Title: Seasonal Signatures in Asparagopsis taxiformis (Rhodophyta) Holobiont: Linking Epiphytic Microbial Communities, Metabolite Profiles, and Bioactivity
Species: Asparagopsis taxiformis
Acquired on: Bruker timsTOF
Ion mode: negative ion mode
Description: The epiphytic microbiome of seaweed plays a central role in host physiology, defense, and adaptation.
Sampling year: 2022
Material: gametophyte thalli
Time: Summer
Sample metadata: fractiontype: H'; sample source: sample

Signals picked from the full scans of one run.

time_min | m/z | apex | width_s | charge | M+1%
6.22 | 318.744 | 1.1e4 | 6 | - | -
6.22 | 320.742 | 1.0e4 | 6 | - | -
6.22 | 568.507 | 7.8e3 | 5 | - | -
6.22 | 576.498 | 7.1e3 | 6 | - | -
6.24 | 251.132 | 2.1e4 | 6 | - | -
6.24 | 206.155 | 5.4e3 | 6 | - | -
6.29 | 235.122 | 1.9e4 | 6 | 1 | 14
6.29 | 616.251 | 1.3e4 | 10 | 1 | 37
6.29 | 259.192 | 1.2e4 | 38 | - | -
6.29 | 221.155 | 1.2e4 | 7 | - | -
6.29 | 292.192 | 5.2e3 | 6 | - | -
6.29 | 352.213 | 4.3e3 | 5 | - | -
6.31 | 698.574 | 7.8e3 | 6 | - | -
6.31 | 696.577 | 6.1e3 | 6 | - | -
6.31 | 378.765 | 5.2e3 | 6 | - | -
6.31 | 700.572 | 4.4e3 | 7 | - | -
6.31 | 430.801 | 4.3e3 | 6 | - | -
6.33 | 456.640 | 4.5e3 | 5 | - | -
6.33 | 712.514 | 4.3e3 | 4 | - | -
6.40 | 232.044 | 5.1e3 | 6 | - | -
6.45 | 587.308 | 4.7e3 | 6 | - | -
6.48 | 579.654 | 1.6e4 | 6 | 1 | 15
6.48 | 577.656 | 8.9e3 | 6 | - | -
6.50 | 385.105 | 5.6e3 | 6 | - | -
6.50 | 429.130 | 5.4e3 | 6 | - | -
6.52 | 277.184 | 7.4e3 | 13 | - | -
6.65 | 445.187 | 7.0e4 | 7 | 1 | 27
6.65 | 297.153 | 6.8e3 | 10 | - | -
6.65 | 145.051 | 6.2e3 | 7 | - | -
6.65 | 431.172 | 6.2e3 | 7 | - | -
6.65 | 425.158 | 5.6e3 | 7 | - | -
6.67 | 265.148 | 8.7e4 | 6 | 1 | 14
6.71 | 216.833 | 6.2e3 | 15 | - | -
6.74 | 291.200 | 6.5e3 | 12 | - | -
6.83 | 659.563 | 1.5e4 | 6 | - | -
6.83 | 211.134 | 5.7e3 | 6 | - | -
6.85 | 657.565 | 1.4e4 | 6 | - | -
6.85 | 661.561 | 8.2e3 | 6 | - | -
6.85 | 655.568 | 6.7e3 | 6 | - | -
6.85 | 594.965 | 4.5e3 | 6 | - | -
6.87 | 325.185 | 3.3e4 | 12 | 1 | 22
6.89 | 311.169 | 2.0e4 | 10 | 1 | 22
6.95 | 309.175 | 2.3e4 | 5 | 1 | 17
6.95 | 293.213 | 6.1e3 | 12 | - | -
6.97 | 297.244 | 4.5e4 | 6 | 1 | 20
6.99 | 485.276 | 2.0e4 | 6 | 1 | 31
6.99 | 545.298 | 1.2e4 | 6 | 1 | 30
6.99 | 305.216 | 4.7e3 | 12 | - | -
7.02 | 703.221 | 8.8e3 | 12 | 1 | 34
7.02 | 643.199 | 4.3e3 | 13 | 1 | 34
7.05 | 199.171 | 6.3e4 | 6 | 1 | 13
7.05 | 344.828 | 1.2e4 | 6 | - | -
7.07 | 555.286 | 5.4e3 | 7 | - | -
7.09 | 353.201 | 8.8e3 | 6 | - | -
7.13 | 470.725 | 3.9e4 | 7 | 1 | 6
7.15 | 325.185 | 2.6e4 | 10 | 1 | 22
7.17 | 287.223 | 1.0e4 | 57 | - | -
7.17 | 397.227 | 6.2e3 | 6 | - | -
7.19 | 293.180 | 4.9e4 | 6 | 1 | 15
7.21 | 421.227 | 7.3e4 | 6 | 1 | 23
7.29 | 295.228 | 9.0e3 | 10 | 1 | 20
7.29 | 569.310 | 6.5e3 | 9 | 1 | 35
7.29 | 547.313 | 4.9e3 | 8 | - | -
7.29 | 335.223 | 4.9e3 | 4 | - | -
7.34 | 299.260 | 8.6e3 | 7 | - | -
7.36 | 485.283 | 7.0e4 | 6 | 1 | 32
7.38 | 707.171 | 4.4e3 | 12 | - | -
7.40 | 339.200 | 2.1e4 | 9 | 1 | 21
7.40 | 613.260 | 1.1e4 | 9 | 1 | 30
7.42 | 423.252 | 2.1e4 | 5 | 1 | 18
7.42 | 225.186 | 7.3e3 | 7 | - | -
7.45 | 463.292 | 8.4e4 | 7 | 1 | 26
7.45 | 523.313 | 5.8e4 | 7 | 1 | 28
7.45 | 509.297 | 1.1e4 | 7 | 1 | 29
7.45 | 227.202 | 9.5e3 | 7 | - | -
7.45 | 499.268 | 4.5e3 | 7 | - | -
7.49 | 337.206 | 1.5e4 | 5 | - | -
7.49 | 457.741 | 5.5e3 | 19 | - | -
7.51 | 537.308 | 1.4e4 | 6 | 1 | 31
7.51 | 597.329 | 1.0e4 | 6 | 1 | 36
7.51 | 653.377 | 7.1e3 | 6 | - | -
7.51 | 713.398 | 5.1e3 | 6 | - | -
7.53 | 213.186 | 7.6e3 | 7 | - | -
7.55 | 661.247 | 1.1e4 | 8 | 1 | 33
7.55 | 449.268 | 5.9e3 | 7 | - | -
7.58 | 409.272 | 7.9e3 | 7 | 1 | 22
7.60 | 569.622 | 2.5e4 | 19 | - | -
7.60 | 707.252 | 1.8e4 | 7 | 1 | 33
7.60 | 647.231 | 8.9e3 | 6 | 1 | 31
7.60 | 755.251 | 5.8e3 | 16 | - | -
7.60 | 669.213 | 5.0e3 | 6 | - | -
7.60 | 693.236 | 4.6e3 | 6 | - | -
7.62 | 489.307 | 2.3e4 | 6 | 1 | 27
7.62 | 473.283 | 1.6e4 | 6 | 1 | 32
7.62 | 549.329 | 1.5e4 | 6 | 1 | 31
7.62 | 381.233 | 6.9e3 | 5 | - | -
7.65 | 297.244 | 1.1e4 | 8 | 1 | 23
7.70 | 425.258 | 5.1e3 | 5 | - | -
7.72 | 321.211 | 1.1e4 | 5 | - | -
7.74 | 251.202 | 4.5e3 | 7 | - | -
7.76 | 623.417 | 4.2e3 | 4 | - | -
7.78 | 299.202 | 9.4e4 | 6 | 1 | 22
7.78 | 477.308 | 5.8e3 | 6 | - | -
7.78 | 641.256 | 4.2e3 | 9 | 1 | 40
7.81 | 857.103 | 5.4e3 | 14 | 1 | 32
7.83 | 539.323 | 1.7e4 | 7 | 1 | 34
7.83 | 599.344 | 1.4e4 | 7 | 1 | 36
7.83 | 699.181 | 8.3e3 | 9 | 1 | 32
7.83 | 759.202 | 7.2e3 | 12 | 1 | 35
7.83 | 184.864 | 5.0e3 | 27 | - | -
7.83 | 733.267 | 4.5e3 | 8 | - | -
7.86 | 429.298 | 1.7e4 | 5 | 1 | 26
7.86 | 465.274 | 1.7e4 | 7 | - | -
7.86 | 322.995 | 1.5e4 | 5 | - | -
7.86 | 557.210 | 1.1e4 | 7 | 1 | 27
7.86 | 515.324 | 8.6e3 | 7 | 1 | 29
7.86 | 399.287 | 8.0e3 | 7 | - | -
7.86 | 575.345 | 6.9e3 | 7 | 1 | 38
7.86 | 344.281 | 6.3e3 | 5 | 1 | 31
7.86 | 411.287 | 6.0e3 | 5 | - | -
7.86 | 509.224 | 5.2e3 | 5 | - | -
7.86 | 511.222 | 4.8e3 | 7 | - | -
7.86 | 351.218 | 4.4e3 | 6 | - | -
7.88 | 233.155 | 1.3e4 | 7 | - | -
7.91 | 239.202 | 1.2e4 | 8 | - | -
7.93 | 276.800 | 1.1e4 | 63 | - | -
7.93 | 551.308 | 6.3e3 | 5 | - | -
7.93 | 491.287 | 5.1e3 | 5 | - | -
7.93 | 473.278 | 4.4e3 | 8 | - | -
7.97 | 757.267 | 5.6e3 | 15 | - | -
7.99 | 256.237 | 1.1e4 | 17 | - | -
7.99 | 447.276 | 8.0e3 | 6 | - | -
7.99 | 301.218 | 6.2e3 | 9 | - | -
8.02 | 227.202 | 4.7e5 | 6 | 1 | 14
8.02 | 619.254 | 6.5e3 | 11 | 1 | 33
8.02 | 535.287 | 4.9e3 | 10 | 1 | 29
8.05 | 687.296 | 5.8e3 | 8 | - | -
8.05 | 627.275 | 4.5e3 | 8 | - | -
8.07 | 277.218 | 1.8e4 | 8 | 1 | 18
8.07 | 689.295 | 5.7e3 | 8 | - | -
8.07 | 353.234 | 4.5e3 | 8 | - | -
8.10 | 513.305 | 2.2e4 | 16 | 1 | 30
8.13 | 491.323 | 1.2e6 | 7 | 1 | 26
8.13 | 551.344 | 1.1e6 | 7 | 1 | 30
8.13 | 537.328 | 3.4e5 | 7 | 1 | 30
8.13 | 255.233 | 6.5e4 | 17 | - | -
8.13 | 443.313 | 5.1e4 | 7 | 1 | 23
8.13 | 527.299 | 3.6e4 | 10 | 1 | 29
8.13 | 571.226 | 2.2e4 | 8 | 1 | 25
8.13 | 983.652 | 1.9e4 | 7 | - | -
8.13 | 413.302 | 1.7e4 | 8 | 1 | 19
8.13 | 479.290 | 1.6e4 | 8 | 1 | 26
8.13 | 489.318 | 1.6e4 | 7 | - | -
8.13 | 253.093 | 1.6e4 | 9 | - | -
8.13 | 619.237 | 1.3e4 | 7 | - | -
8.13 | 425.302 | 1.1e4 | 7 | - | -
8.13 | 381.276 | 7.7e3 | 7 | - | -
8.13 | 503.334 | 7.2e3 | 6 | - | -
8.13 | 573.247 | 6.6e3 | 9 | - | -
8.13 | 250.145 | 6.4e3 | 6 | - | -
8.13 | 141.017 | 6.1e3 | 10 | - | -
8.13 | 235.083 | 5.1e3 | 9 | - | -
8.13 | 554.319 | 5.1e3 | 7 | - | -
8.13 | 573.326 | 5.0e3 | 16 | 1 | 43
8.13 | 127.001 | 4.6e3 | 11 | - | -
8.13 | 559.310 | 4.3e3 | 10 | - | -
8.13 | 523.239 | 4.2e3 | 7 | - | -
8.13 | 525.237 | 4.2e3 | 7 | - | -
8.16 | 461.331 | 1.2e4 | 8 | 1 | 26
8.16 | 437.304 | 4.5e3 | 8 | - | -
8.19 | 525.325 | 9.4e3 | 6 | - | -
8.19 | 761.217 | 7.3e3 | 8 | 1 | 36
8.19 | 701.196 | 5.7e3 | 12 | 1 | 47
8.19 | 327.291 | 5.6e3 | 6 | - | -
8.21 | 402.286 | 7.9e3 | 6 | - | -
8.23 | 735.282 | 7.9e4 | 8 | 1 | 33
8.23 | 675.261 | 3.1e4 | 8 | 1 | 30
8.23 | 349.242 | 7.9e3 | 5 | - | -
8.23 | 697.243 | 7.9e3 | 8 | - | -
8.23 | 208.908 | 6.7e3 | 11 | - | -
8.23 | 803.174 | 5.7e3 | 8 | - | -
8.26 | 721.267 | 2.3e4 | 8 | 1 | 31
8.26 | 711.238 | 1.0e4 | 8 | 1 | 31
8.26 | 448.891 | 6.3e3 | 7 | - | -
8.29 | 205.160 | 1.6e5 | 7 | 1 | 15
8.29 | 517.338 | 8.5e4 | 7 | 1 | 31
8.29 | 577.360 | 8.5e4 | 7 | 1 | 34
8.29 | 563.344 | 2.8e4 | 7 | 1 | 30
8.29 | 539.322 | 9.3e3 | 8 | - | -
8.29 | 553.315 | 8.1e3 | 7 | - | -
8.32 | 449.331 | 2.6e4 | 6 | 1 | 28
8.35 | 527.341 | 1.7e4 | 6 | 1 | 33
8.35 | 276.800 | 5.4e3 | 25 | - | -
8.37 | 253.217 | 1.8e5 | 7 | 1 | 18
8.39 | 459.275 | 1.3e4 | 5 | 1 | 29
8.44 | 475.346 | 1.6e5 | 7 | 1 | 29
8.44 | 281.249 | 1.2e4 | 18 | 1 | 23
8.44 | 603.376 | 5.7e3 | 5 | - | -
8.44 | 497.331 | 4.9e3 | 7 | - | -
8.46 | 303.234 | 1.9e4 | 7 | 1 | 21
8.46 | 543.355 | 5.1e3 | 10 | 1 | 32
8.50 | 241.218 | 2.1e5 | 7 | 1 | 16
8.50 | 677.174 | 4.4e3 | 9 | - | -
8.53 | 342.266 | 2.1e4 | 6 | 1 | 27
8.53 | 541.357 | 1.7e4 | 5 | 1 | 32
8.55 | 353.307 | 2.3e4 | 8 | 1 | 26
8.55 | 545.199 | 2.1e4 | 8 | 1 | 23
8.55 | 531.183 | 1.3e4 | 8 | 1 | 19
8.55 | 739.233 | 7.8e3 | 13 | 1 | 35
8.55 | 679.213 | 6.4e3 | 9 | - | -
8.58 | 279.233 | 5.2e5 | 7 | 1 | 20
8.58 | 448.891 | 5.6e4 | 7 | 1 | 15
8.61 | 579.339 | 7.7e4 | 7 | 1 | 32
8.61 | 519.318 | 5.1e4 | 7 | 1 | 30
8.61 | 565.323 | 3.5e4 | 7 | 1 | 32
8.61 | 501.307 | 3.0e4 | 7 | 1 | 31
8.61 | 433.333 | 1.1e4 | 7 | - | -
8.61 | 555.295 | 8.7e3 | 7 | - | -
8.61 | 171.030 | 6.0e3 | 5 | - | -
8.61 | 157.015 | 5.2e3 | 5 | - | -
8.61 | 139.004 | 4.5e3 | 5 | - | -
8.61 | 111.009 | 4.3e3 | 5 | - | -
8.66 | 763.277 | 2.9e4 | 8 | 1 | 30
8.66 | 489.362 | 1.2e4 | 6 | 1 | 33
8.66 | 301.218 | 1.2e4 | 11 | 1 | 24
8.66 | 749.262 | 1.1e4 | 8 | 1 | 32
8.66 | 703.256 | 7.6e3 | 8 | - | -
8.66 | 637.345 | 5.9e3 | 8 | - | -
8.69 | 477.362 | 5.9e4 | 6 | 1 | 31
8.69 | 477.305 | 2.9e4 | 6 | 1 | 33
8.69 | 484.306 | 1.1e4 | 6 | - | -
8.72 | 305.198 | 4.4e4 | 40 | 1 | 23
8.72 | 465.305 | 1.9e4 | 5 | - | -
8.75 | 605.354 | 3.3e4 | 7 | 1 | 33
8.75 | 545.333 | 1.7e4 | 7 | 1 | 34
8.75 | 591.339 | 1.6e4 | 7 | 1 | 31
8.75 | 395.328 | 1.3e4 | 7 | - | -
8.75 | 527.323 | 1.0e4 | 7 | - | -
8.75 | 683.437 | 5.2e3 | 7 | - | -
8.78 | 352.322 | 1.5e4 | 11 | - | -
8.78 | 412.343 | 1.3e4 | 5 | - | -
8.78 | 669.457 | 9.4e3 | 5 | - | -
8.81 | 519.354 | 4.5e4 | 7 | 1 | 29
8.81 | 579.375 | 4.5e4 | 9 | 1 | 29
8.81 | 267.233 | 3.9e4 | 13 | 1 | 19
8.81 | 356.281 | 2.8e4 | 7 | 1 | 24
8.81 | 565.359 | 2.1e4 | 7 | 1 | 34
8.81 | 351.291 | 1.1e4 | 7 | - | -
8.81 | 534.303 | 7.8e3 | 5 | - | -
8.81 | 561.347 | 4.3e3 | 7 | - | -
8.84 | 451.326 | 4.2e3 | 9 | - | -
8.87 | 479.320 | 3.6e4 | 7 | - | -
8.87 | 305.249 | 5.0e3 | 7 | - | -
8.90 | 427.057 | 9.7e4 | 8 | 1 | 24
8.90 | 447.348 | 1.6e4 | 7 | - | -
8.93 | 521.421 | 4.8e3 | 16 | 1 | 36
8.95 | 427.354 | 2.6e4 | 8 | 1 | 27
8.98 | 255.233 | 5.6e6 | 7 | 1 | 17
8.98 | 585.528 | 4.8e4 | 8 | 1 | 43
8.98 | 690.283 | 2.1e4 | 37 | 1 | 32
8.98 | 513.354 | 1.3e4 | 7 | - | -
8.98 | 481.329 | 1.1e4 | 7 | - | -
8.98 | 590.446 | 9.8e3 | 7 | 1 | 38
8.98 | 323.221 | 9.8e3 | 8 | - | -
8.98 | 377.305 | 9.3e3 | 8 | - | -
8.98 | 439.172 | 8.4e3 | 8 | - | -
8.98 | 549.331 | 7.8e3 | 7 | - | -
8.98 | 561.438 | 6.8e3 | 7 | 1 | 46
8.98 | 337.236 | 6.7e3 | 7 | - | -
8.98 | 295.226 | 6.7e3 | 7 | - | -
8.98 | 663.505 | 6.0e3 | 7 | - | -
8.98 | 729.626 | 5.6e3 | 7 | 1 | 59
9.04 | 493.335 | 3.1e4 | 7 | - | -
9.04 | 541.447 | 1.2e4 | 17 | 1 | 40
9.04 | 465.341 | 7.1e3 | 10 | 1 | 32
9.04 | 555.463 | 6.2e3 | 15 | 1 | 44
9.06 | 355.322 | 1.4e5 | 7 | 1 | 23
9.06 | 663.396 | 1.2e4 | 7 | - | -
9.06 | 658.278 | 8.8e3 | 19 | 1 | 26
9.06 | 649.381 | 7.8e3 | 12 | - | -
9.06 | 603.374 | 4.8e3 | 9 | - | -
9.09 | 672.293 | 5.7e3 | 21 | 1 | 34
9.12 | 303.233 | 5.3e4 | 9 | 1 | 24
9.12 | 505.393 | 5.2e4 | 7 | 1 | 28
9.15 | 405.222 | 3.6e4 | 7 | 1 | 34
9.15 | 563.397 | 7.5e3 | 11 | - | -
9.18 | 281.249 | 2.3e6 | 7 | 1 | 20
9.18 | 611.543 | 2.8e4 | 9 | 1 | 45
9.18 | 604.462 | 1.4e4 | 7 | 1 | 44
9.18 | 331.057 | 1.2e4 | 9 | - | -
9.18 | 349.236 | 7.4e3 | 7 | - | -
9.18 | 676.272 | 6.8e3 | 42 | - | -
9.22 | 686.308 | 9.1e4 | 25 | 1 | 31
9.22 | 573.230 | 4.8e4 | 9 | 1 | 25
9.22 | 559.214 | 4.0e4 | 9 | 1 | 25
9.22 | 443.242 | 3.0e4 | 48 | 1 | 32
9.22 | 549.185 | 1.7e4 | 9 | 1 | 30
9.22 | 479.356 | 9.0e3 | 11 | 1 | 31
9.22 | 640.302 | 4.7e3 | 29 | 1 | 35
9.22 | 667.442 | 4.6e3 | 9 | 1 | 45
9.25 | 461.364 | 5.7e4 | 7 | 1 | 29
9.25 | 700.324 | 5.1e4 | 27 | 1 | 34
9.25 | 431.280 | 3.6e4 | 6 | - | -
9.25 | 649.432 | 2.0e4 | 6 | 1 | 43
9.25 | 295.264 | 1.3e4 | 11 | 1 | 27
9.25 | 635.416 | 1.1e4 | 6 | - | -
9.25 | 590.446 | 8.1e3 | 7 | 1 | 46
9.25 | 516.288 | 6.9e3 | 25 | 1 | 36
9.28 | 695.312 | 2.4e4 | 5 | - | -
9.28 | 681.297 | 1.4e4 | 5 | - | -
9.28 | 569.225 | 9.9e3 | 20 | 1 | 33
9.28 | 499.364 | 8.3e3 | 7 | - | -
9.28 | 666.302 | 4.4e3 | 27 | 1 | 45
9.31 | 606.442 | 1.0e4 | 7 | - | -
9.31 | 288.779 | 8.7e3 | 65 | - | -
9.31 | 680.318 | 8.2e3 | 27 | - | -
9.34 | 574.451 | 1.6e4 | 7 | 1 | 38
9.34 | 415.307 | 1.3e4 | 7 | - | -
9.34 | 401.291 | 4.6e3 | 9 | - | -
9.37 | 493.373 | 7.5e3 | 10 | 1 | 40
9.40 | 407.266 | 8.6e4 | 62 | 1 | 29
9.40 | 172.911 | 2.2e4 | 11 | - | -
9.40 | 577.414 | 1.3e4 | 12 | 1 | 38
9.40 | 307.265 | 1.1e4 | 11 | - | -
9.40 | 454.273 | 8.5e3 | 36 | - | -
9.43 | 494.348 | 4.4e3 | 10 | - | -
9.45 | 269.249 | 3.9e5 | 9 | 1 | 19
9.45 | 583.241 | 1.0e4 | 11 | 1 | 31
9.45 | 651.448 | 5.5e3 | 11 | 1 | 44
9.45 | 587.315 | 5.5e3 | 9 | - | -
9.45 | 571.300 | 5.2e3 | 11 | 1 | 33
9.45 | 585.316 | 4.9e3 | 11 | 1 | 38
9.48 | 467.287 | 2.3e4 | 64 | 1 | 35
9.48 | 561.420 | 1.6e4 | 9 | - | -
9.48 | 667.443 | 9.9e3 | 7 | - | -
9.48 | 599.545 | 9.0e3 | 7 | 1 | 46
9.48 | 653.427 | 7.7e3 | 7 | - | -
9.48 | 553.135 | 4.6e3 | 7 | - | -
9.48 | 446.242 | 4.4e3 | 46 | - | -
9.51 | 479.375 | 6.7e4 | 7 | 1 | 33
9.51 | 453.271 | 2.8e4 | 38 | - | -
9.51 | 465.359 | 2.1e4 | 6 | - | -
9.51 | 572.436 | 9.9e3 | 7 | - | -
9.51 | 620.462 | 8.2e3 | 7 | - | -
9.51 | 392.317 | 6.4e3 | 14 | - | -
9.54 | 591.431 | 4.4e4 | 9 | 1 | 36
9.54 | 547.405 | 1.6e4 | 14 | 1 | 38
9.54 | 555.851 | 4.8e3 | 16 | - | -
9.58 | 431.281 | 4.4e4 | 8 | 1 | 28
9.58 | 242.177 | 4.3e4 | 11 | 1 | 13
9.58 | 157.124 | 2.2e4 | 14 | - | -
9.58 | 588.467 | 6.2e3 | 9 | - | -
9.61 | 765.484 | 3.8e4 | 7 | - | -
9.61 | 658.278 | 3.0e4 | 11 | 1 | 30
9.61 | 633.478 | 2.0e4 | 5 | - | -
9.61 | 672.294 | 1.5e4 | 11 | 1 | 30
9.61 | 470.969 | 6.1e3 | 11 | - | -
9.61 | 559.405 | 5.2e3 | 11 | - | -
9.64 | 575.436 | 5.4e4 | 5 | 1 | 36
9.67 | 433.333 | 1.4e4 | 11 | - | -
9.67 | 597.257 | 5.6e3 | 12 | 1 | 49
9.67 | 720.296 | 5.6e3 | 12 | 1 | 34
9.67 | 531.120 | 4.7e3 | 9 | - | -
9.70 | 561.420 | 4.1e4 | 8 | 1 | 34
9.72 | 295.265 | 1.4e5 | 8 | 1 | 20
9.75 | 605.446 | 8.7e3 | 10 | 1 | 45
9.75 | 523.400 | 6.7e3 | 8 | - | -
9.78 | 603.256 | 6.7e3 | 12 | 1 | 36
9.80 | 369.302 | 1.0e4 | 9 | - | -
9.80 | 616.463 | 6.0e3 | 9 | - | -
9.87 | 575.436 | 1.4e5 | 7 | 1 | 35
9.87 | 339.327 | 1.3e4 | 13 | 1 | 27
9.87 | 140.938 | 4.7e3 | 26 | - | -
9.90 | 658.278 | 6.9e4 | 9 | 1 | 28
9.90 | 672.294 | 2.8e4 | 9 | 1 | 28
9.90 | 641.443 | 1.4e4 | 6 | - | -
9.90 | 476.277 | 1.0e4 | 15 | 1 | 29
9.90 | 775.379 | 6.5e3 | 6 | - | -
9.90 | 680.319 | 6.0e3 | 18 | 1 | 32
9.90 | 488.258 | 5.4e3 | 11 | - | -
9.90 | 612.273 | 5.2e3 | 9 | - | -
9.90 | 138.940 | 4.8e3 | 24 | - | -
9.93 | 686.309 | 3.6e5 | 15 | 1 | 31
9.93 | 700.325 | 1.4e5 | 15 | 1 | 30
9.93 | 516.289 | 2.4e4 | 15 | 1 | 29
9.93 | 640.304 | 1.8e4 | 15 | 1 | 32
9.93 | 417.323 | 1.5e4 | 7 | - | -
9.93 | 676.279 | 1.2e4 | 15 | 1 | 28
9.93 | 496.283 | 9.2e3 | 15 | 1 | 28
9.93 | 391.022 | 8.4e3 | 15 | - | -
9.93 | 556.302 | 8.1e3 | 15 | 1 | 28
9.93 | 332.298 | 6.5e3 | 15 | 1 | 22
9.93 | 405.037 | 6.0e3 | 13 | - | -
9.93 | 666.304 | 5.7e3 | 17 | 1 | 43
9.93 | 403.308 | 5.5e3 | 7 | - | -
9.96 | 283.265 | 2.5e6 | 7 | 1 | 19
9.96 | 613.560 | 5.2e4 | 7 | 1 | 42
9.96 | 924.574 | 8.0e3 | 7 | - | -
9.96 | 757.657 | 8.0e3 | 7 | - | -
9.96 | 297.280 | 7.3e3 | 9 | - | -
